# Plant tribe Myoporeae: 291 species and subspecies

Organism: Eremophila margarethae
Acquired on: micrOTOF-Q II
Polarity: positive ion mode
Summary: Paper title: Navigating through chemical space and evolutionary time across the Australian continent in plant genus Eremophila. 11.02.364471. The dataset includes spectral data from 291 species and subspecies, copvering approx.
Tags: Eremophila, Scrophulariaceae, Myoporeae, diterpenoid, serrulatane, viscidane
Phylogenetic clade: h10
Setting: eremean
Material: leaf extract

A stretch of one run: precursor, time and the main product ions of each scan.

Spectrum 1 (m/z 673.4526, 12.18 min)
95.0864: 22
147.1160: 25
151.0744: 30
163.1481: 58
247.2150: 27
249.1851: 30
257.2269: 22
271.2075: 32
275.2370: 39
285.2180: 87
289.2165: 276
290.2173: 55
291.2278: 22
299.1995: 24
301.2092: 35
303.2339: 841
304.2333: 182
307.2280: 550
308.2286: 112
309.2362: 30
317.2094: 54
321.2473: 73
335.2227: 701
336.2249: 163
337.2240: 26
353.2339: 1000
354.2383: 282
355.2325: 22

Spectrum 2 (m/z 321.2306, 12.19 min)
79.0545: 112
81.0702: 1000
93.0700: 457
95.0864: 688
105.0706: 710
107.0862: 564
109.1022: 345
119.0865: 524
121.1017: 558
131.0858: 132
133.1028: 311
135.1165: 251
145.1028: 134
147.1169: 400
149.1339: 312
159.1188: 214
161.1341: 597
162.1335: 115
163.1492: 896
164.1537: 112
173.1322: 322
175.1480: 226
187.1466: 123
201.1629: 126
257.2262: 174
275.2375: 641
276.2414: 119
303.2340: 415

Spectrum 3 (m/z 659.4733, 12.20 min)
163.1510: 34
275.2377: 26
285.2207: 93
303.2327: 1000
304.2356: 215
321.2435: 103
322.2440: 22

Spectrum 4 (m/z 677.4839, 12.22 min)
163.1475: 33
257.2256: 20
285.2206: 65
303.2327: 1000
304.2366: 206
305.2375: 26
321.2441: 108
322.2440: 21

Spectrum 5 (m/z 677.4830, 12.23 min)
163.1494: 23
285.2231: 77
286.2272: 21
303.2328: 1000
304.2350: 215
321.2431: 120
322.2469: 24

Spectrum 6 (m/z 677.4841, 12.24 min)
163.1496: 30
285.2221: 82
303.2330: 1000
304.2358: 229
305.2367: 26
321.2426: 115

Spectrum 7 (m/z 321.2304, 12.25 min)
79.0543: 139
81.0703: 877
83.0857: 142
93.0705: 448
95.0863: 596
105.0703: 683
107.0865: 504
109.1021: 373
119.0866: 464
121.1015: 577
123.1164: 130
133.1005: 334
135.1171: 255
145.1026: 220
147.1177: 483
149.1327: 301
159.1177: 460
161.1326: 593
163.1488: 1000
173.1339: 314
175.1513: 193
187.1507: 195
201.1626: 135
207.1382: 129
257.2254: 230
275.2377: 554
276.2388: 150
303.2308: 413

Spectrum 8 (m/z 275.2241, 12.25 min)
67.0522: 109
69.0711: 101
81.0688: 320
83.0846: 93
91.0525: 162
93.0713: 121
95.0898: 239
105.0722: 122
107.0848: 191
109.1050: 96
119.0870: 111
121.1040: 105
123.1151: 115
131.0918: 115
133.1017: 191
135.1157: 193
145.1044: 167
147.1222: 112
149.1327: 85
151.1473: 120
159.1154: 1000
163.1496: 131
173.1337: 80
187.1456: 105
189.1637: 76
191.1859: 82
201.1585: 126
229.2000: 120

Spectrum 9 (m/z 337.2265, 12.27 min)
81.0701: 511
93.0717: 435
95.0854: 665
105.0700: 485
107.0873: 566
109.0647: 1000
109.1008: 491
119.0852: 611
121.1028: 490
123.0802: 502
123.1161: 323
133.1051: 386
135.0823: 415
135.1178: 417
145.1012: 685
147.1165: 493
149.1002: 324
159.1174: 586
161.1331: 364
173.1358: 258
175.1486: 322
191.1449: 386
199.1460: 285
219.1375: 303
223.1470: 258
255.2104: 406
283.2086: 454
301.2209: 648

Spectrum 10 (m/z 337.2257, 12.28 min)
81.0699: 528
93.0708: 363
95.0859: 546
105.0726: 318
107.0859: 736
109.0665: 735
109.1030: 384
119.0862: 562
121.1032: 518
123.0808: 318
123.1177: 335
131.0858: 322
133.1034: 575
135.0794: 325
145.1017: 1000
147.1169: 370
149.0961: 302
159.1172: 453
161.1306: 295
163.1118: 308
173.1341: 349
191.1409: 300
203.1437: 266
219.1380: 267
255.2139: 363
273.2205: 272
283.2059: 430
301.2157: 618

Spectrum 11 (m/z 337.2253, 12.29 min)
81.0703: 655
95.0862: 609
105.0699: 444
107.0863: 589
109.0645: 1000
109.1027: 622
119.0859: 434
121.1016: 461
123.0790: 265
123.1168: 472
133.0990: 448
135.0821: 268
135.1173: 299
145.1019: 842
147.1186: 501
149.1001: 281
157.1024: 283
159.1185: 563
161.1354: 295
163.1107: 330
173.1333: 397
187.1485: 315
191.1425: 355
199.1482: 479
255.2100: 492
273.2188: 398
283.2112: 569
301.2153: 717

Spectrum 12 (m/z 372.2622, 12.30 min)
95.0848: 166
107.0864: 117
109.1044: 156
119.0863: 104
123.1147: 102
133.1008: 110
145.1000: 147
147.1167: 154
149.0942: 95
151.1119: 172
159.1152: 140
161.1357: 167
163.1072: 161
173.1344: 94
175.1091: 105
203.1435: 148
203.1749: 126
227.1815: 106
229.1938: 121
257.1862: 201
273.2242: 173
275.1985: 137
283.2057: 165
291.2334: 194
301.2153: 655
302.2254: 107
319.2293: 1000
320.2339: 244

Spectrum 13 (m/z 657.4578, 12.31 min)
159.1204: 20
163.1490: 25
257.2236: 22
275.2348: 81
285.2210: 106
301.2187: 74
302.2178: 21
303.2339: 1000
304.2367: 257
305.2421: 24
319.2288: 223
320.2313: 42
321.2416: 89
337.2396: 50

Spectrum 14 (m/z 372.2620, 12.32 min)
93.0710: 114
95.0860: 134
107.0835: 142
109.1040: 193
111.0814: 113
135.1154: 145
145.1044: 108
149.0954: 130
151.1139: 252
159.1166: 208
161.1322: 119
173.1301: 149
175.1124: 117
177.1275: 179
193.1190: 113
203.1430: 116
229.1996: 169
249.1821: 169
255.2077: 182
257.1919: 232
273.2163: 185
275.2012: 275
283.2086: 155
291.2357: 237
301.2154: 578
302.2253: 155
319.2300: 1000
320.2286: 330

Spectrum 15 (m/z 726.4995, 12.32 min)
275.2008: 21
301.2184: 64
319.2279: 373
320.2311: 71
337.2376: 1000
338.2428: 185
339.2358: 27
354.2641: 234
355.2687: 53
372.2758: 235
373.2794: 82

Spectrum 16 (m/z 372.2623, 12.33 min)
93.0688: 117
95.0868: 161
107.0851: 104
109.1004: 198
111.0824: 104
119.0877: 144
133.1018: 163
145.1022: 93
147.1185: 146
151.1122: 272
159.1174: 174
163.1123: 171
175.1464: 97
177.1276: 108
185.1342: 132
193.1187: 93
203.1402: 153
213.1587: 117
249.1848: 128
257.1911: 150
273.2233: 211
275.2033: 172
283.2029: 176
291.2340: 196
301.2179: 627
302.2196: 174
319.2285: 1000
320.2278: 273

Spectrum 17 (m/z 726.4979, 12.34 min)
301.2210: 68
319.2274: 385
320.2330: 70
337.2382: 1000
338.2408: 194
339.2383: 25
354.2625: 228
355.2676: 64
372.2725: 322
373.2820: 69

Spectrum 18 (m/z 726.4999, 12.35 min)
301.2171: 70
302.2239: 21
319.2271: 361
320.2288: 92
337.2383: 1000
338.2401: 200
339.2452: 26
354.2635: 199
355.2657: 48
372.2746: 273
373.2806: 65

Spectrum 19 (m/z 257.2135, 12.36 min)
81.0725: 59
95.0866: 53
105.0687: 161
107.0816: 42
109.1038: 48
119.0867: 159
121.1209: 49
131.0834: 209
132.0902: 40
143.1048: 46
144.0929: 53
145.1014: 361
146.1026: 42
159.1171: 1000
160.1208: 214
161.1263: 42
171.1187: 82
173.1340: 156
174.1308: 72
185.1239: 38
187.1507: 176
188.1457: 74
199.2480: 43
201.1695: 44

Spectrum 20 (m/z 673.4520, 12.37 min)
231.1786: 20
255.2135: 35
257.1953: 65
260.2292: 22
265.1943: 25
273.2106: 34
275.2000: 32
276.2111: 32
283.2173: 65
291.2342: 56
301.2169: 282
302.2120: 106
303.2280: 33
317.1996: 35
318.3053: 22
319.2267: 1000
320.2277: 234
321.2467: 25
334.2345: 22
335.2163: 21
337.2383: 310
338.2443: 73
339.2385: 24

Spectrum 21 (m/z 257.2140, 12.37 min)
81.0699: 43
91.0637: 49
93.0758: 39
95.0864: 78
105.0725: 79
117.0665: 68
119.0896: 128
120.0867: 51
121.1030: 37
123.1161: 53
129.0764: 34
131.0866: 275
133.1007: 78
143.0823: 43
144.0919: 47
145.1022: 564
149.1333: 53
159.1188: 1000
160.1228: 174
171.1272: 59
173.1323: 212
181.0867: 35
187.1492: 127
188.1553: 45
201.1725: 55

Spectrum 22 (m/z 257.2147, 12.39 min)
81.0838: 30
93.0680: 31
105.0718: 102
107.0839: 49
117.0680: 46
119.0882: 110
120.0890: 41
130.0821: 37
131.0863: 209
133.0938: 35
144.0945: 54
145.1016: 374
146.1020: 42
147.1196: 45
158.1019: 28
159.1167: 1000
160.1213: 240
161.1156: 44
171.1194: 31
172.1275: 35
173.1325: 122
174.1378: 33
177.1685: 28
185.1291: 36
187.1481: 168
202.1592: 32
215.1448: 38
257.2142: 39

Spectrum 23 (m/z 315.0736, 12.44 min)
81.0701: 29
95.0867: 25
105.0719: 21
107.0835: 24
119.0850: 34
145.1025: 33
159.1188: 43
163.0891: 25
189.1590: 22
197.1351: 24
225.1303: 23
272.0700: 43
285.0396: 53
299.0566: 43
300.0631: 1000
301.0651: 250

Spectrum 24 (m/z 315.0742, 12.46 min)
272.0694: 22
285.0401: 41
299.0573: 51
300.0630: 1000
301.0694: 132
302.0688: 29

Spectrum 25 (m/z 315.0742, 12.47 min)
272.0677: 31
285.0404: 46
299.0582: 33
300.0633: 1000
301.0664: 182
302.0714: 22

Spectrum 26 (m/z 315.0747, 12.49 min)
272.0699: 22
285.0398: 44
299.0577: 31
300.0635: 1000
301.0675: 163

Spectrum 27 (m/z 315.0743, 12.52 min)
272.0684: 25
285.0411: 38
299.0587: 40
300.0641: 1000
301.0676: 140

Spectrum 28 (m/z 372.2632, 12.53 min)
95.0878: 222
105.0704: 149
107.0861: 152
109.1020: 161
121.0998: 156
133.1003: 133
139.0793: 135
147.1183: 178
149.0981: 130
149.1335: 202
159.1194: 151
163.1117: 131
175.1440: 138
177.1271: 256
185.1350: 147
203.1470: 258
203.1760: 203
213.1642: 185
227.1821: 149
273.2216: 240
275.2008: 166
283.2079: 258
291.2328: 454
292.2402: 135
301.2171: 860
302.2212: 311
319.2278: 1000
320.2287: 355

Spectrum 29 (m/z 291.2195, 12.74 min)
67.0538: 104
79.0552: 76
81.0714: 264
93.0697: 192
95.0857: 270
97.0670: 112
105.0702: 451
107.0853: 304
109.1054: 167
113.0952: 102
119.0849: 1000
120.0869: 172
121.0990: 279
123.1186: 91
133.0999: 380
135.1170: 140
137.0921: 81
143.0781: 98
145.1020: 427
147.1156: 232
149.1355: 86
157.1017: 286
159.1179: 463
161.1331: 326
171.1162: 132
185.1355: 77
199.1446: 108
215.1821: 102

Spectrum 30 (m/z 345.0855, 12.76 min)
105.0733: 38
119.0886: 55
145.0984: 40
159.1180: 87
169.0120: 27
217.1602: 27
253.0463: 38
281.0462: 259
282.0491: 46
283.0595: 33
284.0719: 65
287.0571: 282
288.0573: 51
288.1071: 29
299.0496: 30
300.0893: 40
311.0500: 54
312.0657: 435
313.0726: 106
314.0707: 43
315.0508: 333
316.0524: 45
329.0699: 474
330.0744: 1000
330.2008: 34
331.0803: 219
331.1539: 32
332.0817: 27

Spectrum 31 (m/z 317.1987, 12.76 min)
67.0530: 96
81.0706: 166
93.0698: 132
95.0516: 89
95.0878: 176
105.0694: 218
107.0839: 188
109.1046: 131
119.0861: 291
131.0874: 131
133.0996: 108
135.0850: 96
135.1176: 178
145.1018: 234
157.1013: 165
159.1191: 252
161.0962: 1000
171.1154: 97
173.0952: 229
173.1345: 150
175.1124: 660
176.1160: 96
187.1508: 130
189.1260: 196
199.1486: 142
213.1675: 126
253.1965: 105
301.2114: 180

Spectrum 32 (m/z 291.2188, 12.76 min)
79.0554: 89
81.0693: 263
85.0631: 119
93.0727: 230
95.0870: 307
105.0714: 414
107.0869: 177
109.1016: 132
113.0961: 111
119.0870: 1000
120.0894: 185
121.1026: 101
123.1171: 132
133.1011: 205
135.1181: 137
137.0958: 151
143.0912: 103
145.1008: 425
147.1195: 160
149.1317: 121
157.1008: 271
159.1168: 498
161.1330: 150
173.1311: 98
175.1518: 102
199.1452: 102
215.1803: 108
273.2652: 86

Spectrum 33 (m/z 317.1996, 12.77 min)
81.0690: 169
91.0528: 82
93.0695: 184
95.0869: 104
97.1024: 224
105.0696: 143
107.0914: 88
109.1022: 152
119.0867: 81
121.0643: 150
131.0835: 108
133.1018: 121
135.0820: 122
135.1143: 138
145.1010: 98
147.0803: 152
147.1219: 87
157.1011: 103
159.1157: 312
161.0956: 765
162.1017: 95
173.0967: 240
175.1118: 1000
176.1198: 126
189.1290: 230
201.1271: 99
215.1481: 86
301.2126: 104

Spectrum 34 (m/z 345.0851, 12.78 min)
253.0507: 44
281.0463: 296
282.0487: 69
284.0711: 66
285.0750: 21
287.0564: 305
288.0589: 74
300.0620: 28
311.0562: 59
311.1053: 23
312.0650: 627
313.0678: 127
314.0649: 24
315.0518: 265
316.0550: 53
329.0677: 523
330.0735: 1000
331.0767: 151
332.0761: 25

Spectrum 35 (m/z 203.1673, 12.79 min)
67.0555: 428
69.0711: 106
77.0406: 84
79.0558: 191
80.0611: 84
81.0700: 688
91.0570: 332
93.0706: 414
95.0864: 1000
96.0934: 56
97.1018: 68
105.0710: 838
106.0729: 108
107.0875: 565
108.0930: 84
109.1019: 576
110.1019: 64
117.0666: 70
119.0861: 737
120.0946: 59
121.1005: 217
123.1147: 246
133.1028: 278
135.1157: 90
147.1176: 440
148.1240: 121
161.1344: 161
173.1329: 71

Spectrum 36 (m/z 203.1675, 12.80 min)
65.0364: 50
67.0556: 235
69.0728: 57
79.0550: 100
81.0705: 424
91.0555: 439
92.0604: 48
93.0697: 386
95.0863: 1000
96.0912: 109
105.0708: 973
106.0769: 78
107.0860: 452
108.0884: 68
109.1016: 690
119.0852: 493
121.1020: 155
123.1187: 116
124.1234: 54
132.0908: 55
133.1021: 314
134.1068: 56
145.1011: 144
147.1177: 341
148.1207: 109
161.1300: 83
161.1563: 67
162.1319: 51

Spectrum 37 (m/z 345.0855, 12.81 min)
135.0453: 22
253.0502: 49
281.0458: 335
282.0499: 63
284.0677: 102
285.0719: 23
287.0562: 396
288.0622: 54
300.0638: 43
301.0710: 25
311.0551: 59
312.0643: 724
313.0680: 143
314.0706: 27
315.0506: 341
316.0528: 79
329.0662: 633
330.0730: 1000
331.0774: 196
332.0809: 26

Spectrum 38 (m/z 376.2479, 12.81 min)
57.0693: 84
79.0517: 53
81.0713: 53
84.0881: 56
129.1098: 54
149.1447: 75
160.1210: 59
195.1303: 65
209.1302: 377
210.1159: 62
218.1282: 151
218.2185: 76
275.1772: 132
292.2032: 728
292.3038: 74
293.1929: 684
294.1876: 148
294.2169: 147
302.1888: 1000
303.2003: 299
351.8777: 69
358.2494: 113
359.2576: 54

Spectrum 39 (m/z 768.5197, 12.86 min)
207.0710: 25
281.7248: 25
318.3816: 29
376.2618: 1000
377.2599: 267
378.2732: 27
393.2880: 729
394.2913: 146
395.2960: 28

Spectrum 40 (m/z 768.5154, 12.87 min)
376.2626: 999
377.2703: 233
378.2582: 44
393.2876: 1000
394.2915: 205

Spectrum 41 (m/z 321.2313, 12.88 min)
81.0706: 183
93.0700: 151
95.0874: 282
97.1018: 90
105.0711: 142
107.0849: 194
109.1020: 185
119.0855: 266
121.0666: 446
121.1023: 139
122.0706: 106
123.1187: 78
133.1041: 145
135.0808: 1000
136.0870: 164
137.0954: 103
145.1044: 123
147.1189: 168
149.0965: 93
159.1151: 172
161.0950: 191
161.1326: 245
163.1109: 80
173.1342: 93
175.1105: 222
177.1286: 182
215.1763: 84
275.2413: 83

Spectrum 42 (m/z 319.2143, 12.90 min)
81.0695: 110
91.0556: 59
93.0703: 54
95.0869: 82
97.1022: 55
105.0705: 53
107.0863: 102
109.1014: 120
119.0846: 109
121.0654: 527
123.1170: 65
131.0840: 56
133.1022: 60
135.0812: 1000
136.0843: 117
145.1012: 93
147.1193: 59
149.0982: 85
149.1341: 58
159.1167: 99
161.0963: 219
161.1301: 55
173.0963: 62
175.1129: 257
177.1287: 54
229.1233: 96
273.2207: 55
301.2194: 62

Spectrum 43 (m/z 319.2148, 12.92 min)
69.0707: 47
81.0708: 101
83.0853: 44
93.0704: 75
95.0862: 131
105.0693: 84
107.0859: 86
109.1030: 83
119.0867: 99
121.0650: 528
122.0692: 53
123.1178: 56
131.0860: 48
133.1017: 58
135.0814: 1000
136.0841: 96
145.1012: 99
147.1163: 66
149.0980: 75
149.1326: 67
159.1153: 116
161.0968: 248
161.1280: 66
175.1117: 215
177.1281: 73
229.1226: 109
273.2218: 96
301.2183: 64

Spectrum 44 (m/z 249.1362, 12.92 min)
79.0539: 38
81.0707: 41
83.0494: 300
91.0546: 37
93.0710: 38
95.0132: 1000
96.0163: 54
119.0853: 83
121.1022: 59
129.0700: 49
147.0817: 181
148.0867: 20
151.0762: 29

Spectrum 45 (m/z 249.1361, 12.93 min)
79.0538: 41
81.0692: 34
83.0494: 310
91.0548: 24
93.0709: 36
95.0133: 1000
96.0167: 55
97.0657: 21
119.0866: 72
121.1019: 66
129.0707: 43
147.0813: 227
148.0851: 24
151.0744: 26

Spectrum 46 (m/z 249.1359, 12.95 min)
79.0543: 36
81.0702: 37
83.0496: 344
91.0547: 32
93.0706: 38
95.0133: 1000
96.0178: 42
105.0710: 21
119.0858: 64
121.1026: 53
129.0699: 40
147.0813: 234
148.0850: 21
151.0761: 23

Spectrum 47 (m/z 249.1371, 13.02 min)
79.0550: 30
81.0700: 32
83.0495: 333
91.0543: 30
93.0697: 34
95.0133: 1000
96.0168: 49
119.0873: 65
121.1013: 58
129.0709: 47
147.0809: 234
148.0831: 23
151.0762: 26

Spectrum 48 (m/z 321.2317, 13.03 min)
69.0704: 170
81.0712: 418
93.0705: 232
95.0858: 369
97.1032: 238
105.0711: 586
107.0864: 360
109.1025: 429
119.0868: 1000
121.0651: 312
121.1003: 258
123.1162: 226
133.1004: 560
135.0817: 600
135.1145: 342
145.1022: 334
147.1188: 306
149.1326: 384
159.1188: 625
160.1183: 180
161.0947: 170
161.1345: 412
173.1328: 236
175.1120: 173
175.1477: 156
177.1297: 514
257.2262: 221
303.2322: 295

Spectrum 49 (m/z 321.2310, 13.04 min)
69.0695: 130
81.0701: 371
93.0704: 149
95.0868: 353
97.1015: 293
105.0705: 502
107.0854: 272
109.1016: 331
119.0867: 1000
120.0895: 100
121.0663: 205
121.1009: 252
123.1178: 100
133.1028: 356
135.0814: 549
135.1146: 191
145.1015: 282
147.1184: 262
149.1311: 310
159.1171: 624
161.0965: 97
161.1329: 309
173.1351: 129
175.1122: 156
177.1281: 370
187.1507: 135
257.2275: 161
303.2330: 225

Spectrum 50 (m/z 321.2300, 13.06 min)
81.0704: 263
93.0705: 164
95.0873: 295
97.1017: 204
105.0709: 503
107.0860: 205
109.1015: 302
119.0863: 1000
120.0890: 94
121.0652: 243
121.1010: 202
123.1164: 105
133.1017: 378
135.0815: 536
135.1160: 199
145.1018: 230
147.1174: 360
149.1340: 262
159.1180: 566
161.0983: 98
161.1340: 341
173.1332: 119
175.1109: 174
177.1278: 338
187.1502: 106
201.1650: 100
257.2253: 193
303.2329: 204

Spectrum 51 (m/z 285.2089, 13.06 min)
81.0702: 315
95.0858: 196
105.0701: 202
107.0837: 174
109.1023: 152
119.0859: 193
121.1014: 88
123.1154: 136
131.0894: 257
135.0823: 120
145.1017: 1000
146.1055: 170
157.1019: 194
159.1167: 870
160.1207: 115
161.0962: 134
169.1036: 127
170.1102: 86
171.1178: 98
173.1346: 147
175.1114: 153
183.1206: 74
185.1320: 70
187.1465: 72
197.1311: 70
211.1527: 95
213.1621: 130
285.2130: 74
